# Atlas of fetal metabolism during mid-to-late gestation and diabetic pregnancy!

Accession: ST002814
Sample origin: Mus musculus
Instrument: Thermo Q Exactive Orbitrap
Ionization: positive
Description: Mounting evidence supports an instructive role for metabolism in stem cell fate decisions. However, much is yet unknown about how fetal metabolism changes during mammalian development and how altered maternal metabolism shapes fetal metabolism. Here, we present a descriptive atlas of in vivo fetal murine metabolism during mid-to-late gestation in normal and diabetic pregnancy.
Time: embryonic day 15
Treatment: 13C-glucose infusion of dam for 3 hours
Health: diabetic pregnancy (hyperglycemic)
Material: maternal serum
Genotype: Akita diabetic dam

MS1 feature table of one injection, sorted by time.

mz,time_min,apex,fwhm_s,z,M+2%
135.066,22.01,2.1e4,232,-,-
156.002,22.01,1.9e4,220,-,-
180.002,22.01,1.2e4,238,-,-
212.115,22.01,1.0e4,41,-,-
450.009,22.01,9.6e3,236,-,-
260.942,22.01,7.8e3,202,-,-
375.902,22.01,7.7e3,240,-,-
198.943,22.01,5.1e3,209,-,-
447.924,22.01,5.1e3,173,-,-
415.912,22.01,5.0e3,177,-,-
191.127,22.01,4.5e3,123,-,-
197.153,22.01,4.0e3,14,-,-
110.060,22.01,3.9e3,28,-,-
533.882,22.01,3.8e3,31,-,-
150.120,22.01,3.7e3,31,-,-
282.924,22.07,1.1e4,213,-,-
445.054,22.07,6.6e3,188,-,-
298.958,22.07,5.7e3,217,-,-
253.966,22.07,4.8e3,138,-,-
213.995,22.07,4.1e3,124,-,-
349.066,22.07,3.7e3,39,-,-
212.125,22.13,2.6e4,21,-,-
222.945,22.13,1.3e4,234,-,-
160.060,22.13,5.7e3,274,-,-
175.989,22.13,3.9e3,59,-,-
183.137,22.13,3.7e3,28,-,-
250.993,22.19,7.8e4,237,-,-
174.000,22.19,4.7e4,234,-,-
198.097,22.19,1.8e4,246,-,-
200.931,22.19,1.3e4,177,-,-
188.024,22.19,6.5e3,152,-,-
222.913,22.19,5.8e3,152,-,-
215.102,22.19,5.5e3,256,-,-
118.073,22.19,4.3e3,28,-,-
212.120,22.19,4.1e3,28,-,-
274.943,22.25,3.2e4,251,-,-
121.019,22.25,2.6e4,281,-,-
331.943,22.25,7.6e3,220,-,-
198.016,22.25,5.7e3,234,-,-
690.793,22.25,5.3e3,184,-,-
